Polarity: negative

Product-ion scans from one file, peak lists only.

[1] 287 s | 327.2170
|Peak m/z|Relative|
|:-:|:-:|
|327.2160|81|
|225.1482|60|
|183.1361|18|
|174.9546|22|
|146.9378|100|
|143.0687|16|
|102.9472|60|

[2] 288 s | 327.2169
|Peak m/z|Relative|
|:-:|:-:|
|304.2912|24|
|254.2353|23|
|225.1491|41|
|183.1382|24|
|146.9374|91|
|103.8728|20|
|102.9477|100|

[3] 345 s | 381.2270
|Peak m/z|Relative|
|:-:|:-:|
|381.2246|18|
|313.2380|100|
|295.2267|8|
|207.0992|24|
|185.1160|6|
|102.1417|5|

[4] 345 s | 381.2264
|Peak m/z|Relative|
|:-:|:-:|
|313.2367|100|
|199.1312|26|
|185.1167|55|
|141.8511|16|
|139.1007|15|
|97.9412|14|
|96.9588|18|

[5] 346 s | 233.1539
|Peak m/z|Relative|
|:-:|:-:|
|233.1540|100|
|216.9729|2|
|216.9523|5|
|173.0213|2|
|157.8965|2|
|83.8886|2|

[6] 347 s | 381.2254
|Peak m/z|Relative|
|:-:|:-:|
|381.2277|18|
|313.2384|100|
|295.2277|8|
|221.2463|5|
|207.0993|19|
|199.9082|4|
|199.1351|7|
|185.1172|15|
|127.1116|6|
|83.0151|4|

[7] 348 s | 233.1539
|Peak m/z|Relative|
|:-:|:-:|
|233.1539|100|
|166.1235|1|
|134.8635|4|
|132.8663|2|
|82.8664|1|

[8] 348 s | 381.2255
|Peak m/z|Relative|
|:-:|:-:|
|353.1439|21|
|221.2591|12|
|212.1876|10|
|177.0210|10|
|96.9587|100|
|79.9559|17|
|66.0013|10|
|58.9129|10|

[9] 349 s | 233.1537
|Peak m/z|Relative|
|:-:|:-:|
|233.1542|100|
|151.9884|2|
|134.8645|15|
|132.8662|7|
|122.9994|2|

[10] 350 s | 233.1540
|Peak m/z|Relative|
|:-:|:-:|
|233.1540|100|
|164.9257|1|
|156.1985|1|
|134.8640|5|
|132.8665|4|
|61.9408|1|

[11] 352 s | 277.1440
|Peak m/z|Relative|
|:-:|:-:|
|250.1582|3|
|207.1372|3|
|137.9120|3|
|121.0616|3|
|96.9587|100|
|85.9098|3|
|76.9153|3|
|59.0123|4|

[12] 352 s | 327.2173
|Peak m/z|Relative|
|:-:|:-:|
|309.8340|7|
|309.2422|14|
|283.2280|8|
|265.2156|9|
|221.2644|9|
|191.0711|10|
|146.9376|9|
|102.9468|9|
|86.9033|6|
|84.9639|6|
|83.0489|100|
|81.0331|10|
|70.9928|6|
|59.0124|63|

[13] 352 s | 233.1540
|Peak m/z|Relative|
|:-:|:-:|
|233.1541|100|
|221.2536|3|
|217.1228|2|
|134.8637|11|
|132.8665|9|
|79.9360|2|

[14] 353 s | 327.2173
|Peak m/z|Relative|
|:-:|:-:|
|299.1646|34|
|213.0229|26|
|199.0064|95|
|93.1151|19|
|83.0488|95|
|59.0126|100|
|57.0334|24|
|53.9105|18|

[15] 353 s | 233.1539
|Peak m/z|Relative|
|:-:|:-:|
|233.1541|100|
|221.2616|1|
|134.8641|7|
|132.8664|6|

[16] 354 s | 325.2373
|Peak m/z|Relative|
|:-:|:-:|
|255.1737|4|
|213.0217|92|
|200.0130|18|
|199.0061|100|
|185.9981|17|
|185.0068|4|
|184.9909|34|
|183.0112|6|
|151.1291|4|
|101.9129|4|
|59.0126|9|

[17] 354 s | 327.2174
|Peak m/z|Relative|
|:-:|:-:|
|309.2419|9|
|302.1799|7|
|299.1647|8|
|295.2262|27|
|277.2165|100|
|213.0216|12|
|171.1015|100|
|59.0125|34|

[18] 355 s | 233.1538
|Peak m/z|Relative|
|:-:|:-:|
|233.1537|100|
|134.8638|5|
|132.8657|3|
|102.9304|1|
|96.0360|1|

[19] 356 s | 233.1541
|Peak m/z|Relative|
|:-:|:-:|
|233.1539|100|
|220.2009|1|
|217.1222|1|
|216.0110|6|
|205.1587|4|
|150.8837|1|
|134.8644|8|
|132.8669|7|

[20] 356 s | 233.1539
|Peak m/z|Relative|
|:-:|:-:|
|233.1541|100|
|224.1010|1|
|134.8638|5|
|132.8664|5|

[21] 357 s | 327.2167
|Peak m/z|Relative|
|:-:|:-:|
|309.2431|100|
|309.1868|3|
|277.2169|3|
|265.2533|17|
|171.1015|3|
|59.0126|2|

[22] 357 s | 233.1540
|Peak m/z|Relative|
|:-:|:-:|
|233.1540|100|
|169.1133|1|
|134.8643|5|
|132.8669|4|
|108.8462|1|
|85.0061|1|
|55.8947|1|

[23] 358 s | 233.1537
|Peak m/z|Relative|
|:-:|:-:|
|233.1540|100|
|134.8643|7|
|132.8665|5|
|58.2875|1|

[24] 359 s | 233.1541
|Peak m/z|Relative|
|:-:|:-:|
|233.1539|100|
|221.2551|2|
|217.1220|5|
|205.1586|3|
|134.8641|14|
|132.8664|9|
|96.0027|1|
|81.0863|1|

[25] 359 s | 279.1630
|Peak m/z|Relative|
|:-:|:-:|
|279.1631|100|
|96.9587|45|

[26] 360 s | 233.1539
|Peak m/z|Relative|
|:-:|:-:|
|233.1540|100|
|205.1589|4|
|143.9427|1|
|134.8642|20|
|132.8667|15|
|76.0614|1|
|68.9959|1|
|62.0492|1|

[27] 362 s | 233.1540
|Peak m/z|Relative|
|:-:|:-:|
|233.1540|100|
|221.2632|3|
|205.1590|9|
|195.0547|2|
|134.8640|94|
|132.8666|73|

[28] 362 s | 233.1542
|Peak m/z|Relative|
|:-:|:-:|
|233.1539|100|
|221.2486|2|
|148.9129|2|
|134.8640|63|
|132.8664|52|
|79.9723|2|
|66.0531|2|
|54.0209|2|
|51.0779|2|

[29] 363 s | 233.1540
|Peak m/z|Relative|
|:-:|:-:|
|233.1537|73|
|221.2582|3|
|205.1588|13|
|134.8641|100|
|132.8664|63|
|106.9303|3|
|83.9521|3|

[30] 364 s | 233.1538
|Peak m/z|Relative|
|:-:|:-:|
|233.1541|93|
|198.9391|3|
|169.1850|3|
|147.8941|2|
|143.0972|2|
|134.8640|100|
|132.8664|74|
